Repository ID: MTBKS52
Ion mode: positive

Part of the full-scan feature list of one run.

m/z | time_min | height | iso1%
469.237 | 11.61 | 5.3e1 | 27
597.317 | 11.61 | 4.8e1 | -
165.992 | 11.61 | 9.8e0 | -
577.200 | 11.61 | 7.1e0 | -
113.018 | 11.62 | 1.6e1 | -
566.199 | 11.62 | 8.1e0 | -
142.989 | 11.63 | 8.1e0 | -
101.508 | 11.63 | 7.1e0 | -
141.962 | 11.64 | 3.7e1 | -
527.253 | 11.64 | 2.0e1 | -
560.383 | 11.65 | 2.4e1 | -
130.972 | 11.65 | 2.2e1 | -
112.521 | 11.65 | 1.6e1 | -
138.974 | 11.65 | 7.1e0 | -
454.300 | 11.66 | 2.1e1 | -
529.252 | 11.66 | 1.7e1 | -
100.011 | 11.66 | 8.1e0 | -
101.009 | 11.66 | 7.1e0 | -
507.278 | 11.67 | 4.7e1 | -
465.268 | 11.67 | 9.1e0 | -
243.893 | 11.68 | 8.8e0 | -
243.212 | 11.69 | 1.7e1 | -
651.228 | 11.69 | 7.4e0 | -
128.956 | 11.70 | 2.3e1 | -
110.521 | 11.70 | 8.1e0 | -
186.972 | 11.73 | 3.6e1 | -
335.165 | 11.73 | 1.4e1 | -
142.995 | 11.73 | 7.1e0 | -
112.518 | 11.74 | 1.9e1 | -
568.246 | 11.75 | 1.5e1 | -
101.075 | 11.75 | 1.4e1 | -
579.297 | 11.76 | 5.0e1 | -
111.983 | 11.76 | 1.4e1 | -
491.149 | 11.76 | 9.1e0 | -
130.970 | 11.77 | 2.0e1 | -
115.965 | 11.77 | 1.9e1 | -
560.399 | 11.77 | 1.4e1 | -
112.968 | 11.77 | 9.1e0 | -
117.963 | 11.77 | 8.1e0 | -
336.266 | 11.78 | 3.9e1 | -
280.235 | 11.78 | 1.6e1 | -
262.241 | 11.79 | 1.1e1 | -
651.225 | 11.79 | 9.1e0 | -
633.181 | 11.79 | 6.1e0 | -
141.965 | 11.80 | 3.7e1 | -
241.886 | 11.80 | 1.7e1 | -
572.437 | 11.80 | 1.5e1 | -
433.240 | 11.80 | 4.8e1 | -
113.017 | 11.80 | 2.3e1 | -
128.957 | 11.80 | 2.2e1 | -
140.995 | 11.80 | 2.1e1 | -
112.522 | 11.82 | 1.7e1 | -
145.960 | 11.82 | 1.6e1 | -
489.146 | 11.82 | 1.1e1 | -
140.959 | 11.82 | 1.0e1 | -
165.986 | 11.82 | 9.1e0 | -
433.247 | 11.83 | 5.2e1 | -
125.968 | 11.83 | 7.1e0 | -
597.315 | 11.84 | 3.5e1 | -
184.991 | 11.84 | 3.1e1 | -
271.068 | 11.84 | 7.1e0 | -
111.522 | 11.85 | 3.3e1 | -
338.282 | 11.85 | 2.0e1 | -
153.985 | 11.85 | 1.4e1 | -
529.417 | 11.86 | 1.8e1 | -
555.409 | 11.86 | 7.1e0 | -
486.147 | 11.86 | 7.1e0 | -
141.960 | 11.86 | 3.8e1 | -
143.957 | 11.86 | 2.7e1 | -
154.991 | 11.87 | 1.8e1 | -
523.286 | 11.88 | 2.3e1 | -
144.990 | 11.88 | 8.0e0 | -
159.971 | 11.88 | 6.6e0 | -
434.246 | 11.89 | 2.2e1 | -
356.166 | 11.90 | 8.1e0 | -
128.953 | 11.91 | 1.5e1 | -
113.967 | 11.91 | 4.1e1 | -
186.956 | 11.91 | 2.8e1 | -
243.890 | 11.91 | 9.1e0 | -
468.389 | 11.92 | 3.5e1 | -
446.324 | 11.92 | 2.9e1 | -
507.284 | 11.92 | 2.2e1 | -
111.978 | 11.92 | 1.1e1 | -
151.101 | 11.92 | 9.1e0 | -
513.419 | 11.92 | 8.1e0 | -
110.520 | 11.92 | 7.1e0 | -
313.246 | 11.93 | 4.5e1 | -
485.401 | 11.93 | 3.4e1 | -
115.969 | 11.93 | 2.7e1 | -
503.353 | 11.94 | 1.1e1 | -
498.410 | 11.96 | 4.3e1 | -
184.987 | 11.96 | 3.0e1 | -
397.352 | 11.96 | 1.9e1 | -
393.332 | 11.98 | 2.0e1 | -
489.259 | 12.00 | 2.8e1 | -
145.954 | 12.00 | 1.1e1 | -
556.433 | 12.00 | 1.1e1 | -
291.262 | 12.01 | 3.3e1 | -
143.965 | 12.01 | 2.9e1 | -
459.338 | 12.02 | 2.7e1 | -
117.963 | 12.02 | 1.1e1 | -
110.517 | 12.02 | 6.9e0 | -
139.992 | 12.03 | 4.9e1 | -
423.339 | 12.03 | 4.5e1 | -
394.348 | 12.03 | 2.4e1 | -
542.443 | 12.03 | 2.3e1 | -
411.352 | 12.03 | 2.2e1 | -
415.313 | 12.04 | 4.1e1 | -
277.187 | 12.04 | 3.5e1 | -
381.346 | 12.04 | 2.2e1 | -
597.324 | 12.04 | 1.6e1 | -
297.153 | 12.04 | 1.3e1 | -
262.154 | 12.04 | 9.1e0 | -
529.253 | 12.04 | 6.1e0 | -
425.377 | 12.05 | 1.5e1 | -
434.235 | 12.05 | 1.4e1 | -
305.281 | 12.06 | 1.7e1 | -
141.967 | 12.07 | 5.2e1 | -
115.968 | 12.07 | 2.3e1 | -
128.955 | 12.07 | 1.5e1 | -
529.419 | 12.08 | 1.3e1 | -
415.304 | 12.09 | 5.0e1 | -
512.425 | 12.09 | 1.4e1 | -
455.300 | 12.10 | 4.8e1 | -
291.259 | 12.10 | 2.9e1 | -
441.367 | 12.10 | 1.7e1 | -
503.353 | 12.10 | 1.5e1 | -
161.099 | 12.10 | 7.0e0 | -
112.520 | 12.11 | 2.3e1 | -
493.318 | 12.11 | 2.0e1 | -
489.170 | 12.11 | 1.5e1 | -
130.972 | 12.11 | 1.4e1 | -
403.305 | 12.11 | 7.1e0 | -
480.316 | 12.12 | 2.3e1 | -
371.284 | 12.13 | 3.9e1 | -
145.959 | 12.13 | 1.5e1 | -
336.293 | 12.13 | 4.9e1 | -
534.371 | 12.13 | 6.5e0 | -
455.308 | 12.16 | 4.5e1 | -
456.291 | 12.16 | 1.2e1 | -
441.377 | 12.17 | 1.7e1 | -
305.277 | 12.17 | 1.4e1 | -
100.014 | 12.17 | 1.3e1 | -
154.998 | 12.17 | 9.3e0 | -
184.988 | 12.19 | 2.4e1 | -
165.988 | 12.19 | 1.4e1 | -
240.118 | 12.19 | 1.1e1 | -
111.985 | 12.19 | 1.4e1 | -
437.363 | 12.20 | 1.1e1 | -
579.297 | 12.21 | 3.7e1 | -
141.989 | 12.21 | 2.1e1 | -
165.995 | 12.21 | 1.4e1 | -
298.141 | 12.21 | 6.9e0 | -
371.284 | 12.22 | 3.4e1 | -
143.961 | 12.22 | 2.9e1 | -
125.965 | 12.22 | 8.1e0 | -
143.966 | 12.23 | 3.2e1 | -
128.955 | 12.24 | 2.1e1 | -
112.518 | 12.25 | 2.5e1 | -
142.990 | 12.25 | 1.5e1 | -
340.361 | 12.26 | 1.8e1 | -
350.332 | 12.26 | 1.3e1 | -
580.289 | 12.27 | 1.4e1 | -
532.392 | 12.27 | 8.1e0 | -
184.992 | 12.28 | 4.2e1 | -
110.523 | 12.28 | 6.1e0 | -
455.304 | 12.29 | 4.0e1 | -
156.991 | 12.29 | 1.2e1 | -
493.318 | 12.29 | 9.1e0 | -
158.001 | 12.29 | 7.1e0 | -
128.952 | 12.30 | 1.4e1 | -
165.986 | 12.30 | 1.4e1 | -
112.971 | 12.30 | 1.0e1 | -
241.889 | 12.30 | 1.9e1 | -
130.007 | 12.30 | 6.1e0 | -
597.307 | 12.31 | 1.8e1 | -
340.366 | 12.32 | 2.4e1 | -
349.302 | 12.32 | 1.8e1 | -
502.386 | 12.32 | 6.2e0 | -
605.437 | 12.32 | 6.1e0 | -
579.303 | 12.33 | 3.4e1 | -
498.366 | 12.33 | 2.5e1 | -
102.134 | 12.33 | 8.1e0 | -
158.967 | 12.34 | 4.7e1 | -
140.999 | 12.34 | 2.8e1 | -
277.221 | 12.34 | 1.3e1 | -
424.369 | 12.34 | 1.1e1 | -
145.955 | 12.35 | 1.5e1 | -
321.198 | 12.35 | 7.1e0 | -
184.988 | 12.35 | 3.9e1 | -
154.970 | 12.36 | 1.8e1 | -
327.258 | 12.36 | 9.1e0 | -
258.883 | 12.37 | 9.1e0 | -
159.975 | 12.38 | 9.1e0 | -
393.320 | 12.38 | 7.1e0 | -
335.260 | 12.39 | 3.6e1 | -
241.883 | 12.39 | 2.4e1 | -
433.241 | 12.39 | 2.2e1 | -
336.321 | 12.39 | 1.3e1 | -
313.908 | 12.39 | 8.1e0 | -
102.130 | 12.40 | 7.1e0 | -
468.392 | 12.41 | 1.5e1 | -
165.988 | 12.41 | 1.3e1 | -
101.074 | 12.41 | 1.2e1 | -
100.011 | 12.41 | 1.2e1 | -
182.976 | 12.43 | 3.4e1 | -
340.359 | 12.44 | 3.0e1 | -
128.954 | 12.44 | 2.3e1 | -
130.966 | 12.44 | 1.1e1 | -
156.992 | 12.44 | 1.0e1 | -
144.989 | 12.45 | 7.1e0 | -
163.989 | 12.45 | 7.1e0 | -
433.239 | 12.46 | 2.0e1 | -
489.159 | 12.47 | 7.1e0 | -
335.269 | 12.48 | 3.1e1 | -
243.887 | 12.48 | 2.1e1 | -
556.444 | 12.48 | 2.0e1 | -
101.008 | 12.48 | 1.1e1 | -
139.990 | 12.49 | 5.1e1 | -
241.892 | 12.49 | 2.3e1 | -
112.519 | 12.49 | 2.1e1 | -
313.911 | 12.49 | 9.1e0 | -
468.389 | 12.50 | 1.7e1 | -
371.272 | 12.51 | 7.5e0 | -
113.968 | 12.52 | 3.2e1 | -
145.961 | 12.52 | 1.5e1 | -
513.413 | 12.52 | 1.4e1 | -
100.012 | 12.52 | 1.2e1 | -
143.963 | 12.52 | 3.7e1 | -
115.966 | 12.52 | 2.5e1 | -
111.985 | 12.52 | 9.1e0 | -
523.368 | 12.53 | 4.8e1 | -
149.028 | 12.54 | 3.1e1 | -
101.512 | 12.54 | 8.1e0 | -
474.359 | 12.55 | 1.0e1 | -
141.962 | 12.57 | 4.2e1 | -
182.972 | 12.57 | 3.2e1 | -
165.987 | 12.57 | 1.7e1 | -
561.408 | 12.57 | 1.0e1 | -
111.522 | 12.57 | 4.2e1 | -
184.988 | 12.57 | 3.9e1 | -
128.961 | 12.57 | 1.3e1 | -
126.967 | 12.57 | 8.1e0 | -
139.989 | 12.59 | 4.6e1 | -
340.364 | 12.60 | 3.0e1 | -
156.987 | 12.60 | 1.6e1 | -
109.521 | 12.60 | 6.1e0 | -
113.965 | 12.62 | 3.1e1 | -
140.961 | 12.62 | 1.3e1 | -
279.165 | 12.62 | 1.1e1 | -
115.970 | 12.63 | 3.3e1 | -
274.862 | 12.63 | 6.1e0 | -
429.324 | 12.63 | 4.4e1 | -
468.398 | 12.63 | 4.1e1 | -
137.972 | 12.63 | 1.4e1 | -
263.246 | 12.64 | 8.3e0 | -
473.350 | 12.65 | 4.4e1 | -
243.887 | 12.65 | 2.4e1 | -
128.954 | 12.65 | 1.7e1 | -
182.960 | 12.66 | 2.5e1 | -
145.959 | 12.66 | 1.3e1 | -
513.435 | 12.67 | 9.1e0 | -
149.028 | 12.69 | 2.4e1 | -
130.968 | 12.69 | 1.5e1 | -
117.969 | 12.69 | 1.0e1 | -
184.993 | 12.70 | 4.4e1 | -
491.290 | 12.70 | 2.6e1 | -
531.282 | 12.70 | 1.9e1 | -
563.225 | 12.70 | 1.1e1 | -
451.372 | 12.71 | 2.0e1 | -
438.390 | 12.71 | 1.4e1 | -
111.984 | 12.71 | 1.4e1 | -
159.971 | 12.71 | 8.1e0 | -
512.422 | 12.72 | 3.2e1 | -
471.153 | 12.72 | 7.1e0 | -
424.370 | 12.73 | 2.5e1 | -
509.300 | 12.74 | 4.7e1 | -
110.020 | 12.74 | 4.1e1 | -
111.978 | 12.74 | 1.0e1 | -
468.389 | 12.75 | 3.3e1 | -
142.992 | 12.75 | 1.3e1 | -
473.181 | 12.76 | 1.3e1 | -
158.967 | 12.77 | 4.2e1 | -
158.001 | 12.77 | 7.1e0 | -
141.002 | 12.78 | 2.1e1 | -
284.916 | 12.79 | 1.0e1 | -
111.973 | 12.79 | 8.5e0 | -
115.969 | 12.80 | 2.4e1 | -
113.014 | 12.80 | 2.1e1 | -
100.961 | 12.80 | 9.1e0 | -
100.013 | 12.81 | 1.8e1 | -
473.351 | 12.82 | 4.1e1 | -
340.362 | 12.82 | 3.3e1 | -
113.967 | 12.82 | 3.2e1 | -
468.391 | 12.83 | 2.7e1 | -
112.520 | 12.83 | 2.6e1 | -
241.887 | 12.83 | 2.2e1 | -
424.374 | 12.84 | 1.7e1 | -
140.958 | 12.84 | 1.2e1 | -
137.969 | 12.84 | 1.2e1 | -
114.017 | 12.84 | 8.1e0 | -
490.282 | 12.84 | 6.1e0 | -
115.966 | 12.85 | 2.2e1 | -
117.966 | 12.85 | 1.0e1 | -
363.317 | 12.86 | 3.4e1 | 32
145.957 | 12.86 | 1.6e1 | -
156.984 | 12.86 | 1.2e1 | -
245.881 | 12.86 | 9.1e0 | -
408.362 | 12.88 | 2.2e1 | -
243.890 | 12.88 | 2.1e1 | -
546.330 | 12.88 | 1.6e1 | -
430.318 | 12.88 | 1.5e1 | -
604.211 | 12.88 | 1.1e1 | -
125.972 | 12.88 | 1.0e1 | -
184.988 | 12.89 | 5.1e1 | -
340.369 | 12.89 | 2.5e1 | -
429.324 | 12.90 | 4.7e1 | -
142.994 | 12.90 | 1.7e1 | -
565.212 | 12.90 | 1.3e1 | -
563.203 | 12.91 | 1.0e1 | -
562.219 | 12.91 | 9.1e0 | -
137.965 | 12.93 | 1.2e1 | -
532.408 | 12.93 | 1.2e1 | -
526.441 | 12.94 | 8.1e0 | -
465.729 | 12.94 | 7.1e0 | -
509.288 | 12.95 | 3.8e1 | -
113.016 | 12.96 | 2.5e1 | -
223.991 | 12.96 | 2.2e1 | -
101.509 | 12.96 | 1.2e1 | -
140.955 | 12.96 | 1.0e1 | -
258.889 | 12.96 | 7.1e0 | -
117.960 | 12.96 | 8.2e0 | -
141.962 | 12.97 | 3.4e1 | -
100.012 | 12.97 | 1.8e1 | -
509.298 | 12.98 | 3.6e1 | -
158.965 | 12.98 | 3.3e1 | -
241.893 | 12.98 | 2.2e1 | -
491.267 | 12.98 | 1.8e1 | -
145.961 | 12.98 | 1.4e1 | -
125.969 | 12.99 | 9.1e0 | -
143.965 | 13.00 | 3.7e1 | -
141.987 | 13.00 | 3.1e1 | -
465.221 | 13.00 | 2.2e1 | -
890.546 | 13.00 | 1.0e1 | -
334.320 | 13.00 | 9.2e0 | -
896.528 | 13.01 | 8.1e0 | -
112.523 | 13.02 | 2.6e1 | -
491.181 | 13.02 | 2.5e1 | -
634.457 | 13.02 | 8.1e0 | -
531.413 | 13.03 | 4.4e1 | -
589.097 | 13.03 | 7.1e0 | -
186.978 | 13.04 | 3.3e1 | -
549.416 | 13.04 | 1.9e1 | -
926.456 | 13.04 | 8.7e0 | -
891.581 | 13.04 | 8.1e0 | -
245.239 | 13.04 | 7.1e0 | -
115.965 | 13.05 | 2.4e1 | -
711.480 | 13.05 | 2.4e1 | -
895.511 | 13.05 | 1.8e1 | -
145.957 | 13.05 | 1.7e1 | -
269.177 | 13.05 | 1.5e1 | -
223.997 | 13.06 | 1.4e1 | -
140.956 | 13.06 | 9.6e0 | -
874.565 | 13.06 | 8.5e0 | -
101.008 | 13.06 | 7.9e0 | -
391.304 | 13.06 | 7.3e0 | -
530.195 | 13.06 | 7.1e0 | -
870.499 | 13.06 | 6.7e0 | -
128.953 | 13.06 | 1.2e1 | -
243.893 | 13.07 | 2.0e1 | -
385.299 | 13.07 | 1.7e1 | -
313.913 | 13.07 | 1.1e1 | -
658.531 | 13.07 | 8.1e0 | -
245.217 | 13.07 | 6.1e0 | -
173.025 | 13.07 | 6.1e0 | -
678.490 | 13.08 | 1.0e1 | -
590.429 | 13.08 | 9.4e0 | -
570.453 | 13.09 | 2.0e1 | -
263.241 | 13.10 | 4.1e1 | -
526.437 | 13.10 | 1.7e1 | -
102.128 | 13.10 | 8.4e0 | -
184.989 | 13.11 | 4.1e1 | -
140.997 | 13.11 | 3.1e1 | -
100.017 | 13.11 | 1.3e1 | -
141.966 | 13.12 | 3.6e1 | -
165.992 | 13.12 | 1.7e1 | -
869.504 | 13.12 | 1.4e1 | -
154.966 | 13.12 | 1.0e1 | -
101.020 | 13.12 | 8.1e0 | -
101.013 | 13.12 | 7.1e0 | -
186.982 | 13.13 | 2.2e1 | -
570.460 | 13.13 | 1.7e1 | -
284.920 | 13.13 | 1.2e1 | -
158.964 | 13.15 | 3.2e1 | -
223.991 | 13.15 | 1.9e1 | -
591.405 | 13.15 | 6.1e0 | -
115.968 | 13.16 | 2.6e1 | -
165.986 | 13.16 | 1.6e1 | -
125.975 | 13.16 | 1.1e1 | -
381.056 | 13.16 | 1.1e1 | -
